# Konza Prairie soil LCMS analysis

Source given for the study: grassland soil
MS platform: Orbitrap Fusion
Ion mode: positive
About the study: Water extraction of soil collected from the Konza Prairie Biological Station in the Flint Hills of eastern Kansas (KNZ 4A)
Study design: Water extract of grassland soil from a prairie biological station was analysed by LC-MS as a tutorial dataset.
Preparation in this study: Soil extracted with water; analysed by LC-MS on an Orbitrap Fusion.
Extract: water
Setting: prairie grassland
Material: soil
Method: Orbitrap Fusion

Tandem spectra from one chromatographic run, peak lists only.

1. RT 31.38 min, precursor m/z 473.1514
{"x": [73.0006, 81.0066, 85.8748, 98.9136, 111.9850, 113.0373, 114.9947, 116.9735, 229.1251, 244.8492],
 "RelativeIntensity": [1, 8, 1, 12, 2, 100, 2, 24, 1, 1]}

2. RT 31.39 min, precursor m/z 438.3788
{"x": [71.0821, 73.0075, 87.0834, 88.9188, 132.9736, 151.0476, 177.1133, 195.1179, 239.1179, 421.3499],
 "RelativeIntensity": [37, 7, 7, 100, 93, 8, 13, 8, 18, 7]}

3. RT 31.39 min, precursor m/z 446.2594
{"x": [87.0211, 88.9707, 102.9982, 105.1158, 116.0747, 131.0378, 133.0441, 208.9996, 365.1147, 371.0967],
 "RelativeIntensity": [23, 51, 100, 23, 14, 10, 42, 15, 11, 16]}

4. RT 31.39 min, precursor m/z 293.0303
{"x": [81.0588, 94.9980, 148.9524, 173.0021, 252.9601, 261.0601, 272.9288, 275.1171, 290.9783, 293.0325],
 "RelativeIntensity": [3, 3, 4, 3, 3, 6, 25, 3, 79, 100]}

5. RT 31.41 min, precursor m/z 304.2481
{"x": [66.9660, 68.9170, 80.9921, 83.0166, 93.0949, 95.0479, 109.0908, 111.0249, 121.0241, 135.0135],
 "RelativeIntensity": [35, 82, 72, 32, 32, 63, 43, 100, 42, 45]}

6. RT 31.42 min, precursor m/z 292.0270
{"x": [159.9545, 172.0889, 178.9919, 252.0249, 271.9870, 284.0634, 290.0208],
 "RelativeIntensity": [2, 1, 1, 4, 38, 1, 100]}

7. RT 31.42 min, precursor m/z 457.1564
{"x": [69.0034, 70.9148, 72.9528, 80.9621, 98.9683, 112.9163, 116.9282],
 "RelativeIntensity": [2, 1, 2, 9, 14, 100, 34]}

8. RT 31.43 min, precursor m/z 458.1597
{"x": [70.9660, 80.9353, 81.8912, 98.9498, 99.9826, 112.9385, 113.9594, 116.9640, 117.9543, 227.0363],
 "RelativeIntensity": [4, 8, 6, 16, 5, 100, 31, 35, 15, 3]}

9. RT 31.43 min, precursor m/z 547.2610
{"x": [95.0053, 113.0722, 126.0003, 138.0826, 200.0439, 217.9734, 286.0989, 291.2669, 444.1848, 503.2997],
 "RelativeIntensity": [41, 7, 28, 9, 24, 36, 22, 7, 16, 100]}

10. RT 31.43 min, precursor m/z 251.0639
{"x": [81.0401, 92.9908, 94.9770, 109.0202, 118.9452, 134.9169, 140.8211, 219.0308, 233.1369, 236.9427],
 "RelativeIntensity": [34, 23, 96, 24, 22, 32, 83, 100, 24, 24]}

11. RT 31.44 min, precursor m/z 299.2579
{"x": [68.9138, 80.9812, 82.8966, 85.0210, 95.0881, 97.0440, 109.0127, 123.0520, 133.0483, 268.1105],
 "RelativeIntensity": [54, 84, 55, 42, 69, 49, 85, 48, 43, 100]}

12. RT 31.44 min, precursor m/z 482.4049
{"x": [56.9434, 71.0084, 85.0107, 88.9818, 133.0358, 169.1777, 177.0525, 227.0977, 285.1676, 429.3239],
 "RelativeIntensity": [30, 32, 19, 100, 86, 20, 40, 26, 15, 13]}

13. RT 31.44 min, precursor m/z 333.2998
{"x": [70.9690, 89.0281, 95.0185, 116.0160, 149.0214, 157.0088, 245.1253, 255.0930, 273.0233, 301.1431],
 "RelativeIntensity": [50, 98, 47, 50, 45, 52, 50, 50, 44, 100]}

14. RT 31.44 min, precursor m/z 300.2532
{"x": [56.9691, 70.8790, 83.0748, 85.0300, 97.0326, 108.9318, 134.9812, 149.0502, 210.2081, 247.1387],
 "RelativeIntensity": [100, 83, 48, 64, 55, 34, 44, 53, 48, 46]}

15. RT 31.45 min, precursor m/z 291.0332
{"x": [159.8973, 160.9993, 173.0065, 180.0444, 213.2041, 251.0221, 259.0968, 270.9811, 282.9815, 289.0266],
 "RelativeIntensity": [1, 3, 2, 2, 1, 4, 1, 51, 2, 100]}

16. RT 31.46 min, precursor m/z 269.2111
{"x": [80.9572, 84.9637, 92.9443, 95.0727, 109.1107, 121.0555, 133.0748, 149.0012, 155.0772, 223.0102],
 "RelativeIntensity": [68, 100, 41, 42, 58, 50, 81, 50, 42, 60]}

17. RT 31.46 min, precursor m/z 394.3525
{"x": [70.9104, 84.9545, 88.9163, 97.0471, 106.9562, 132.9554, 150.9839, 177.0299, 195.0563, 330.0393],
 "RelativeIntensity": [25, 22, 100, 5, 5, 59, 13, 5, 18, 6]}

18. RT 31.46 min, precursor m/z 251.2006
{"x": [81.0169, 94.9681, 104.9639, 109.0651, 119.0833, 123.0510, 135.1232, 140.8278, 218.9097, 233.0812],
 "RelativeIntensity": [29, 100, 45, 26, 22, 22, 20, 66, 55, 21]}

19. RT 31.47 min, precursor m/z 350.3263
{"x": [70.9866, 85.0495, 88.8928, 116.1023, 133.0332, 150.9609, 207.1778, 290.1810, 318.1626, 332.1600],
 "RelativeIntensity": [25, 19, 100, 9, 22, 22, 13, 8, 21, 10]}

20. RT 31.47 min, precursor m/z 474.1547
{"x": [80.9415, 88.9491, 98.9690, 99.9745, 112.9184, 113.9732, 117.0168, 118.0257, 132.8425, 195.0963],
 "RelativeIntensity": [10, 9, 11, 6, 100, 28, 24, 9, 5, 7]}

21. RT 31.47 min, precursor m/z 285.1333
{"x": [68.9006, 82.9388, 85.0588, 92.9303, 102.9801, 111.0082, 120.9738, 129.0146, 151.9684, 153.0357],
 "RelativeIntensity": [100, 48, 44, 36, 16, 39, 70, 22, 55, 80]}

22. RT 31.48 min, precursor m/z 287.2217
{"x": [56.9608, 69.0279, 71.8921, 80.9989, 95.0212, 96.9853, 110.9781, 121.0195, 134.9879, 229.1033],
 "RelativeIntensity": [59, 94, 56, 72, 80, 59, 62, 79, 85, 100]}

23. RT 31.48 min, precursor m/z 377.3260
{"x": [56.9237, 88.0832, 89.0795, 122.9535, 149.0633, 229.9967, 264.0614, 317.1249, 331.0777, 345.1114],
 "RelativeIntensity": [32, 100, 48, 23, 44, 26, 21, 31, 24, 28]}

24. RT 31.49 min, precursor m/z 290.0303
{"x": [160.1084, 171.9901, 179.0198, 250.0509, 269.9968, 288.0908],
 "RelativeIntensity": [3, 2, 2, 3, 56, 100]}

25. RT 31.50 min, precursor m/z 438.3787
{"x": [70.9670, 85.0822, 88.9919, 133.0219, 150.9507, 177.0816, 195.0232, 227.0873, 239.1454, 403.2195],
 "RelativeIntensity": [26, 12, 100, 71, 7, 12, 7, 8, 9, 8]}

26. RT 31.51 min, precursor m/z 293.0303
{"x": [81.0102, 94.9549, 123.0898, 148.9419, 229.1025, 233.0158, 261.0677, 272.9020, 275.1951, 290.9630],
 "RelativeIntensity": [4, 4, 3, 5, 3, 3, 8, 42, 4, 100]}

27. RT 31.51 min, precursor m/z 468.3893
{"x": [70.9969, 88.9778, 102.9557, 133.0971, 177.1788, 196.9724, 271.2536, 355.9061, 409.1687, 433.1480],
 "RelativeIntensity": [26, 100, 23, 83, 28, 21, 38, 24, 25, 26]}

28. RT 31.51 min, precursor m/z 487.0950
{"x": [112.0415, 113.0147, 140.0294, 167.9713, 197.2444, 198.1226, 214.9882, 242.2917, 243.0341, 356.0045],
 "RelativeIntensity": [62, 35, 100, 49, 57, 30, 36, 25, 73, 47]}

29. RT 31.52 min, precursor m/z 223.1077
{"x": [92.9998, 94.9997, 100.9135, 104.9876, 121.0471, 138.9722, 148.8745, 176.9830, 190.9901, 209.0383],
 "RelativeIntensity": [8, 7, 11, 5, 29, 100, 48, 5, 12, 9]}

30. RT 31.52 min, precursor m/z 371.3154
{"x": [70.9543, 100.9939, 111.0240, 123.1178, 128.9362, 142.8737, 147.0365, 268.2520, 311.0505, 353.1898],
 "RelativeIntensity": [13, 48, 17, 15, 100, 24, 50, 36, 17, 14]}
